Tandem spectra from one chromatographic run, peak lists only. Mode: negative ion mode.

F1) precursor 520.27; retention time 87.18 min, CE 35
152.94 = 3, 415.30 = 2, 433.31 = 100, 434.29 = 28

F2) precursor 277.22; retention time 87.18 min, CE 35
135.10 = 1, 179.15 = 6, 191.15 = 3, 205.13 = 3, 233.28 = 100, 235.36 = 5, 241.35 = 2, 257.28 = 4, 259.33 = 32

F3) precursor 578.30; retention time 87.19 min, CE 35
517.42 = 1, 528.42 = 100, 542.25 = 1

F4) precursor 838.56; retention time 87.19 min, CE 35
259.39 = 1, 277.43 = 2, 295.28 = 34, 296.30 = 25, 297.33 = 2, 303.28 = 10, 304.38 = 8, 305.34 = 1, 528.34 = 53, 529.34 = 100, 530.40 = 15, 760.35 = 2, 779.55 = 1, 780.54 = 7

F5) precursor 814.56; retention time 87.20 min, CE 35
277.43 = 3, 279.33 = 45, 295.29 = 60, 390.30 = 1, 446.19 = 1, 456.25 = 3, 503.20 = 1, 504.34 = 100, 518.54 = 2, 732.90 = 3, 755.44 = 6, 768.16 = 2, 774.86 = 2, 778.18 = 6

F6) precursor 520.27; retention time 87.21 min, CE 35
153.01 = 4, 415.32 = 2, 433.31 = 100, 434.36 = 29

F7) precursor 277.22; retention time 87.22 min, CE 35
86.91 = 2, 127.22 = 1, 145.11 = 1, 163.27 = 1, 179.14 = 7, 191.32 = 1, 219.09 = 2, 233.19 = 100, 235.22 = 2, 241.27 = 1, 257.29 = 8, 259.33 = 31

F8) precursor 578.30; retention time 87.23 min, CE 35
528.33 = 100, 542.27 = 3

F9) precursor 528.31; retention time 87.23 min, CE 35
214.13 = 2, 224.08 = 2, 259.34 = 4, 277.19 = 2, 287.46 = 3, 288.40 = 2, 303.30 = 40, 304.32 = 10, 331.33 = 100, 332.33 = 29

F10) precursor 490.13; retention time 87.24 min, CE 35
293.37 = 8, 438.49 = 2, 439.44 = 2, 452.28 = 2, 454.24 = 100, 455.28 = 1

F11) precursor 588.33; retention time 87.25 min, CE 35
528.35 = 100

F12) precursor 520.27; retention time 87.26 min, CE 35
153.03 = 3, 415.34 = 2, 433.31 = 100, 434.38 = 26

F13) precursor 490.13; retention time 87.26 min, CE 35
293.28 = 7, 438.44 = 2, 439.36 = 2, 452.37 = 2, 454.20 = 100, 455.08 = 1

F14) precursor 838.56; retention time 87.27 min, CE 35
272.09 = 2, 286.28 = 2, 295.21 = 31, 296.25 = 26, 297.30 = 7, 303.35 = 13, 304.39 = 12, 528.33 = 59, 529.35 = 100, 530.43 = 25, 760.14 = 2, 780.21 = 7, 781.32 = 8, 794.46 = 2

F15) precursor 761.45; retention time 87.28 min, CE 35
293.32 = 21, 294.31 = 3, 295.25 = 11, 309.33 = 5, 329.39 = 18, 330.23 = 3, 451.52 = 7, 633.53 = 4, 634.41 = 3, 695.56 = 12, 696.61 = 5, 743.53 = 100, 744.56 = 68, 745.62 = 3

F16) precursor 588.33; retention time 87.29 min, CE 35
528.37 = 100

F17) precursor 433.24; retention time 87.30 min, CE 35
150.97 = 2, 152.91 = 100, 171.05 = 9, 397.31 = 2, 415.39 = 3, 417.34 = 1

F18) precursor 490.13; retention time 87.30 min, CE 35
293.40 = 6, 438.40 = 2, 439.52 = 2, 452.23 = 2, 454.19 = 100, 455.30 = 1

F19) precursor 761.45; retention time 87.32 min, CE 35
293.34 = 24, 294.32 = 5, 295.23 = 18, 309.33 = 4, 311.32 = 3, 329.30 = 23, 330.28 = 8, 451.52 = 9, 604.42 = 3, 634.53 = 3, 695.32 = 6, 696.52 = 10, 743.59 = 95, 744.57 = 100

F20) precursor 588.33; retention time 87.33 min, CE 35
528.34 = 100

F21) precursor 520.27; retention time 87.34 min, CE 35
152.96 = 4, 415.37 = 2, 433.28 = 100, 501.41 = 1

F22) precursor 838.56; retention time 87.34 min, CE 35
277.42 = 2, 295.33 = 36, 303.25 = 14, 528.41 = 100, 756.69 = 1, 777.84 = 2, 778.59 = 2, 779.51 = 2

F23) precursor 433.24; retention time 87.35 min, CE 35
152.99 = 100, 171.07 = 9, 331.85 = 1, 389.41 = 3, 395.15 = 2, 397.48 = 3, 415.31 = 3, 424.00 = 1, 424.65 = 1

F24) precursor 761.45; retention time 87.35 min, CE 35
293.29 = 22, 294.34 = 6, 295.29 = 7, 329.34 = 22, 330.31 = 6, 375.32 = 5, 451.45 = 6, 633.51 = 3, 634.60 = 2, 661.40 = 5, 695.46 = 10, 696.61 = 7, 743.46 = 100, 744.52 = 55

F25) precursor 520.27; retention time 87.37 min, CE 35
152.89 = 4, 415.31 = 2, 433.31 = 100, 501.40 = 1

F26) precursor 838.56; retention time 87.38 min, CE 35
277.29 = 1, 295.27 = 26, 303.27 = 13, 528.43 = 100, 757.45 = 1, 758.68 = 1, 777.55 = 2, 778.70 = 2, 779.55 = 2, 794.47 = 1

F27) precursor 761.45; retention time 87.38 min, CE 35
293.33 = 17, 295.21 = 2, 309.30 = 3, 311.31 = 2, 329.40 = 12, 357.41 = 2, 375.32 = 2, 431.31 = 2, 451.52 = 2, 649.60 = 1, 661.50 = 1, 695.54 = 11, 713.15 = 1, 743.48 = 100

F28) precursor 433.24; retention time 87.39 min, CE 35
150.86 = 2, 152.96 = 100, 170.93 = 7, 191.33 = 2, 284.98 = 1, 359.14 = 1, 389.40 = 2, 397.30 = 2, 414.67 = 1, 415.36 = 3

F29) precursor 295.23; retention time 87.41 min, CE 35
113.03 = 5, 169.09 = 3, 171.08 = 26, 172.17 = 5, 179.09 = 26, 180.17 = 4, 181.17 = 5, 195.13 = 39, 196.23 = 9, 197.18 = 1, 251.26 = 9, 252.32 = 2, 277.26 = 100, 278.25 = 39

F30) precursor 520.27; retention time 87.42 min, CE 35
152.97 = 3, 415.25 = 1, 433.28 = 100, 501.42 = 3

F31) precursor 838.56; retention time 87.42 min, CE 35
295.26 = 19, 303.39 = 14, 528.35 = 100, 757.84 = 1, 777.57 = 3, 778.54 = 4, 779.52 = 2

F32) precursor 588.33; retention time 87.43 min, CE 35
528.35 = 100, 529.37 = 25

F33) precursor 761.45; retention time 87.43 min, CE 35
293.35 = 20, 295.33 = 4, 329.32 = 15, 357.33 = 2, 375.36 = 2, 431.23 = 3, 450.33 = 2, 451.46 = 2, 586.53 = 2, 633.34 = 3, 661.49 = 2, 695.59 = 11, 742.84 = 6, 743.52 = 100

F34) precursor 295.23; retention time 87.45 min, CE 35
113.09 = 3, 125.09 = 1, 171.11 = 30, 172.05 = 6, 179.11 = 20, 180.17 = 3, 181.18 = 5, 195.13 = 37, 196.14 = 9, 251.23 = 9, 252.25 = 3, 277.31 = 100, 278.25 = 37

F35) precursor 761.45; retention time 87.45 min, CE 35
293.27 = 19, 295.38 = 4, 309.26 = 2, 311.30 = 2, 329.34 = 20, 375.37 = 2, 431.38 = 2, 450.46 = 2, 451.41 = 1, 633.42 = 5, 649.41 = 1, 661.76 = 2, 695.56 = 12, 743.50 = 100

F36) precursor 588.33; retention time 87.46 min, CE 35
528.36 = 100, 529.34 = 23

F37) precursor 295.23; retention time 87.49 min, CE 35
113.03 = 2, 171.09 = 24, 179.22 = 8, 181.08 = 2, 195.09 = 31, 251.28 = 3, 277.25 = 100

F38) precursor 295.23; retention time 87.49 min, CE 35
113.02 = 3, 169.14 = 1, 171.09 = 32, 172.14 = 5, 179.12 = 14, 180.17 = 3, 181.12 = 3, 195.13 = 31, 196.22 = 6, 233.31 = 1, 251.29 = 7, 252.33 = 2, 277.28 = 100, 278.26 = 31

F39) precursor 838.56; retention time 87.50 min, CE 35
277.26 = 2, 295.27 = 11, 296.30 = 1, 303.32 = 13, 304.49 = 2, 528.35 = 100, 529.37 = 15, 778.60 = 2, 779.39 = 2

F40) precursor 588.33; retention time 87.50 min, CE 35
528.33 = 100, 529.37 = 29

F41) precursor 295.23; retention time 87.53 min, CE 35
113.10 = 1, 171.15 = 23, 179.17 = 6, 181.24 = 1, 195.17 = 31, 251.29 = 2, 277.25 = 100

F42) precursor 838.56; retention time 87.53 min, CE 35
295.32 = 8, 296.31 = 1, 303.28 = 12, 304.28 = 4, 528.39 = 100, 529.34 = 28, 529.95 = 1, 778.42 = 2, 779.40 = 3, 780.69 = 1

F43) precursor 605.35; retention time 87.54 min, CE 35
178.99 = 3, 281.32 = 50, 295.42 = 2, 305.23 = 2, 319.04 = 3, 323.22 = 30, 341.13 = 100, 383.43 = 2, 528.52 = 4, 559.17 = 2, 568.76 = 5, 569.70 = 2, 586.61 = 9, 587.47 = 7

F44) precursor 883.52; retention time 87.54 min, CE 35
292.78 = 5, 309.36 = 5, 329.23 = 100, 391.22 = 11, 465.34 = 48, 553.47 = 11, 554.69 = 6, 571.42 = 10, 627.30 = 31, 703.67 = 9, 720.29 = 5, 721.43 = 8, 832.38 = 6, 864.65 = 9

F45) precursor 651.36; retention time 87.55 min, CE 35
281.39 = 1, 296.65 = 2, 341.10 = 2, 354.89 = 5, 395.02 = 1, 462.47 = 1, 465.24 = 2, 597.38 = 5, 605.35 = 100, 607.64 = 2, 614.32 = 2, 615.30 = 1, 632.29 = 1, 633.48 = 1

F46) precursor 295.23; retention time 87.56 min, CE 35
113.10 = 2, 171.05 = 23, 179.10 = 5, 181.19 = 1, 195.17 = 30, 233.27 = 1, 251.22 = 3, 277.28 = 100

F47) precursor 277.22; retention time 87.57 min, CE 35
95.06 = 2, 177.54 = 2, 179.20 = 7, 203.31 = 3, 207.18 = 2, 220.96 = 3, 233.25 = 100, 235.22 = 10, 239.25 = 3, 243.12 = 2, 257.41 = 6, 259.19 = 43, 261.28 = 3, 277.42 = 2

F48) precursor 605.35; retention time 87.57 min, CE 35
281.34 = 38, 295.42 = 6, 313.45 = 2, 323.17 = 37, 341.15 = 100, 353.15 = 2, 432.34 = 2, 537.55 = 2, 542.59 = 2, 559.52 = 2, 560.64 = 2, 569.21 = 7, 586.34 = 12, 587.38 = 6

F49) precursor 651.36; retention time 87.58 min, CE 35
213.21 = 1, 295.28 = 2, 315.11 = 1, 319.42 = 2, 341.18 = 2, 363.40 = 3, 551.55 = 1, 578.26 = 1, 580.54 = 1, 597.14 = 2, 605.30 = 100, 606.40 = 1, 632.66 = 3, 633.38 = 2

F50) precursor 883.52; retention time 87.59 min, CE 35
255.21 = 9, 297.02 = 6, 327.31 = 12, 328.82 = 12, 329.44 = 100, 465.32 = 49, 553.38 = 11, 571.51 = 14, 627.38 = 54, 703.56 = 8, 721.56 = 10, 802.31 = 5, 823.49 = 6, 830.69 = 6

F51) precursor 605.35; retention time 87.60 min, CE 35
281.38 = 49, 294.64 = 2, 295.44 = 5, 323.17 = 34, 341.15 = 100, 353.41 = 2, 513.91 = 2, 528.36 = 2, 542.53 = 5, 560.87 = 2, 569.54 = 2, 570.54 = 2, 586.66 = 7, 587.40 = 4

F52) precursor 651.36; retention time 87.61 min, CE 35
293.41 = 1, 313.30 = 2, 341.30 = 3, 559.51 = 2, 571.57 = 3, 588.57 = 2, 597.44 = 10, 605.30 = 100, 606.24 = 3, 607.44 = 2, 616.19 = 1, 622.67 = 2, 629.93 = 3, 633.72 = 2

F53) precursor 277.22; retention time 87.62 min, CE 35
95.13 = 4, 152.94 = 2, 178.96 = 9, 191.22 = 2, 205.18 = 3, 215.21 = 3, 221.32 = 4, 231.10 = 4, 233.17 = 100, 235.20 = 11, 249.13 = 5, 257.25 = 5, 258.72 = 2, 259.33 = 33

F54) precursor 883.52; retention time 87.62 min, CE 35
255.35 = 5, 311.30 = 4, 327.39 = 18, 329.35 = 100, 465.39 = 34, 553.49 = 11, 554.54 = 7, 571.53 = 8, 626.33 = 9, 627.40 = 36, 703.49 = 15, 721.06 = 5, 721.71 = 11, 833.95 = 4

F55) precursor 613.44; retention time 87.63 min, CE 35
195.17 = 1, 217.12 = 2, 246.17 = 3, 277.23 = 6, 295.31 = 48, 297.47 = 1, 299.40 = 1, 315.34 = 9, 317.30 = 100, 511.29 = 2, 569.57 = 2, 577.45 = 1, 595.37 = 1

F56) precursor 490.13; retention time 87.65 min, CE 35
438.44 = 3, 439.48 = 2, 444.30 = 1, 452.26 = 2, 454.29 = 100, 455.25 = 1

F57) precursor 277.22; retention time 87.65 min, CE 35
94.88 = 3, 145.07 = 2, 153.01 = 2, 179.28 = 3, 191.25 = 2, 195.03 = 2, 205.10 = 3, 219.23 = 2, 233.25 = 100, 235.31 = 5, 240.93 = 3, 249.19 = 6, 257.42 = 2, 259.20 = 47

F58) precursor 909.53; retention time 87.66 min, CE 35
281.30 = 14, 329.37 = 100, 465.35 = 20, 579.38 = 12, 597.44 = 28, 627.35 = 48, 665.61 = 10, 725.53 = 8, 729.33 = 10, 747.60 = 12, 838.26 = 9, 848.60 = 6, 849.60 = 13, 850.49 = 37

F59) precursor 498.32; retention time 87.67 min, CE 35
438.33 = 100, 462.06 = 2, 480.40 = 2

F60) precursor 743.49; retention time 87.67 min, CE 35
295.18 = 11, 296.30 = 7, 311.33 = 18, 357.46 = 11, 385.22 = 10, 425.05 = 7, 465.47 = 9, 605.50 = 9, 641.66 = 10, 643.41 = 9, 683.27 = 7, 697.30 = 100, 707.17 = 10, 707.81 = 9

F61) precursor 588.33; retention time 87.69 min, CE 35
528.31 = 100

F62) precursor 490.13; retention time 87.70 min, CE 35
438.41 = 4, 439.44 = 3, 452.26 = 2, 454.18 = 100

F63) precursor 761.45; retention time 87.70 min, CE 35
293.28 = 16, 294.44 = 5, 309.27 = 5, 329.27 = 23, 330.46 = 3, 451.49 = 3, 586.62 = 3, 631.34 = 3, 634.52 = 3, 695.46 = 12, 696.42 = 9, 726.43 = 3, 743.51 = 100, 744.55 = 69

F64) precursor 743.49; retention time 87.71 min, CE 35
281.30 = 6, 295.33 = 11, 311.38 = 13, 329.54 = 6, 446.83 = 17, 471.53 = 20, 573.35 = 6, 623.38 = 16, 624.02 = 4, 672.41 = 5, 688.08 = 6, 697.38 = 100, 707.93 = 4, 725.67 = 13

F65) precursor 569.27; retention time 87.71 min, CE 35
223.02 = 4, 240.97 = 37, 253.22 = 100, 315.17 = 39, 316.99 = 3, 389.23 = 37, 407.35 = 6, 481.31 = 7, 482.31 = 3, 485.19 = 3, 508.47 = 6, 533.07 = 9, 533.78 = 3, 550.61 = 12

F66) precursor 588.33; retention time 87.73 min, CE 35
528.35 = 100

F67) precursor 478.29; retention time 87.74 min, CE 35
196.03 = 2, 281.28 = 100

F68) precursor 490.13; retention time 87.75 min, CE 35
438.47 = 4, 439.43 = 2, 444.23 = 1, 452.25 = 2, 454.19 = 100, 455.23 = 2, 471.66 = 1

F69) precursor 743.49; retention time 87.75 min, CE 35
311.41 = 41, 331.25 = 12, 385.18 = 19, 391.34 = 19, 437.55 = 8, 463.29 = 11, 605.51 = 16, 623.39 = 18, 684.31 = 12, 697.44 = 100, 705.42 = 14, 707.09 = 25, 707.70 = 10, 725.43 = 23

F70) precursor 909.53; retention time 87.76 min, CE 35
281.41 = 14, 329.35 = 100, 417.47 = 12, 465.39 = 56, 579.52 = 18, 597.54 = 25, 627.43 = 55, 645.47 = 10, 747.50 = 8, 805.17 = 15, 838.56 = 6, 849.51 = 50, 850.60 = 36, 873.29 = 7

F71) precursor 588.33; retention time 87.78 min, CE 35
303.19 = 1, 528.46 = 100

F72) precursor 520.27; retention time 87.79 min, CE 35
152.98 = 5, 415.42 = 2, 433.31 = 100, 446.28 = 2, 482.34 = 2, 484.22 = 5, 501.41 = 3, 502.53 = 4

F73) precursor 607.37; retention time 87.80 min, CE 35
247.18 = 6, 281.27 = 12, 282.62 = 2, 323.23 = 5, 325.24 = 100, 341.25 = 4, 342.16 = 3, 343.19 = 5, 404.24 = 2, 427.55 = 2, 477.35 = 3, 539.18 = 2, 559.33 = 2, 571.25 = 7

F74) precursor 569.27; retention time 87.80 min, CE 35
223.02 = 7, 241.04 = 25, 253.30 = 100, 313.07 = 3, 315.05 = 42, 389.27 = 59, 481.35 = 9, 508.58 = 9, 509.56 = 5, 525.35 = 4, 531.25 = 5, 533.05 = 12, 550.50 = 6, 551.41 = 5

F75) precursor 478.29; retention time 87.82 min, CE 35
195.98 = 1, 214.10 = 1, 281.29 = 100

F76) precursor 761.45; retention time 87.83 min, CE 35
267.54 = 1, 293.38 = 9, 309.37 = 4, 311.22 = 1, 329.41 = 11, 451.71 = 2, 631.61 = 3, 633.46 = 2, 661.86 = 2, 695.03 = 2, 695.65 = 5, 715.71 = 1, 743.59 = 100, 744.56 = 1

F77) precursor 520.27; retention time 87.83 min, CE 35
153.00 = 5, 332.23 = 1, 433.37 = 100, 446.16 = 2, 482.23 = 2, 484.24 = 6, 501.46 = 5, 502.56 = 2, 503.50 = 2

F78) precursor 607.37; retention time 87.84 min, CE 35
181.05 = 2, 247.17 = 9, 281.28 = 5, 282.40 = 3, 295.17 = 2, 321.26 = 2, 325.14 = 100, 341.11 = 4, 342.11 = 5, 343.25 = 10, 535.61 = 2, 569.43 = 2, 570.56 = 3, 588.64 = 2

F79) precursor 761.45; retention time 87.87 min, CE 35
293.30 = 18, 295.23 = 2, 311.35 = 3, 329.37 = 19, 375.19 = 2, 451.55 = 2, 586.56 = 1, 629.75 = 2, 631.58 = 2, 633.27 = 7, 661.51 = 1, 677.27 = 2, 695.46 = 10, 743.49 = 100

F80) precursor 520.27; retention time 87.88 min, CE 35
152.95 = 3, 415.23 = 2, 433.38 = 100, 474.27 = 1, 475.36 = 1, 482.26 = 2, 484.12 = 5, 501.45 = 7, 502.48 = 2

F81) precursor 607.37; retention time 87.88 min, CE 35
181.43 = 3, 241.11 = 4, 247.08 = 7, 259.49 = 2, 281.42 = 7, 295.36 = 2, 325.16 = 100, 341.17 = 6, 342.22 = 4, 343.27 = 4, 547.43 = 3, 561.47 = 3, 571.15 = 2, 588.55 = 2

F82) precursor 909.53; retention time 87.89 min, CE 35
281.38 = 7, 329.33 = 100, 465.26 = 19, 579.41 = 10, 597.32 = 9, 612.45 = 9, 627.44 = 19, 729.60 = 7, 747.45 = 13, 750.60 = 8, 761.81 = 7, 848.73 = 7, 849.74 = 28, 850.48 = 15

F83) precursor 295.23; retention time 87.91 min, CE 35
113.08 = 1, 171.17 = 16, 179.12 = 8, 181.13 = 3, 183.11 = 1, 195.11 = 35, 197.17 = 1, 233.26 = 1, 251.23 = 6, 253.33 = 1, 259.27 = 1, 277.27 = 100

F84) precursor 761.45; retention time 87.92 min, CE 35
291.44 = 2, 293.30 = 20, 295.46 = 4, 309.38 = 3, 329.39 = 14, 375.30 = 4, 449.42 = 2, 581.61 = 3, 586.20 = 3, 633.46 = 5, 695.50 = 14, 742.89 = 6, 743.58 = 100, 744.54 = 3

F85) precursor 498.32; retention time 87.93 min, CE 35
438.40 = 100, 460.26 = 1, 462.17 = 3, 481.15 = 1

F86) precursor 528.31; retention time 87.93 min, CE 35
196.11 = 2, 259.27 = 2, 287.39 = 1, 303.37 = 15, 331.32 = 100, 432.44 = 1, 467.43 = 2, 468.40 = 3, 478.41 = 2, 490.34 = 1, 492.10 = 1, 510.32 = 2

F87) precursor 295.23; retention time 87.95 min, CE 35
112.92 = 2, 171.13 = 13, 179.17 = 10, 195.08 = 40, 233.31 = 1, 251.36 = 7, 259.92 = 2, 277.26 = 100, 279.19 = 2

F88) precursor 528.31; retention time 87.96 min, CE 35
196.10 = 2, 287.30 = 2, 303.32 = 6, 331.30 = 100, 467.48 = 4, 468.45 = 1, 492.05 = 1

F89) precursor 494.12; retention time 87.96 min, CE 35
208.04 = 2, 241.00 = 2, 281.34 = 3, 361.39 = 2, 403.59 = 2, 409.44 = 2, 455.38 = 16, 456.26 = 100, 457.42 = 40, 458.20 = 60, 464.48 = 2, 475.41 = 2, 476.45 = 2, 484.36 = 2

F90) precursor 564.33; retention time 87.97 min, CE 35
462.47 = 3, 468.24 = 2, 478.44 = 2, 504.40 = 100, 528.21 = 1

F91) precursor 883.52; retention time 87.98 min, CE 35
255.25 = 16, 329.35 = 100, 464.33 = 8, 465.35 = 30, 531.45 = 10, 553.49 = 28, 571.50 = 12, 626.63 = 8, 627.33 = 18, 703.57 = 22, 721.68 = 17, 803.57 = 8, 833.55 = 31, 852.53 = 8

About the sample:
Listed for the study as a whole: food metagenome, blank sample
Mass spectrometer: LTQ-FT (Thermo Fisher Scientific)
Run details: food: Pork hum; organism: food metagenome
Title: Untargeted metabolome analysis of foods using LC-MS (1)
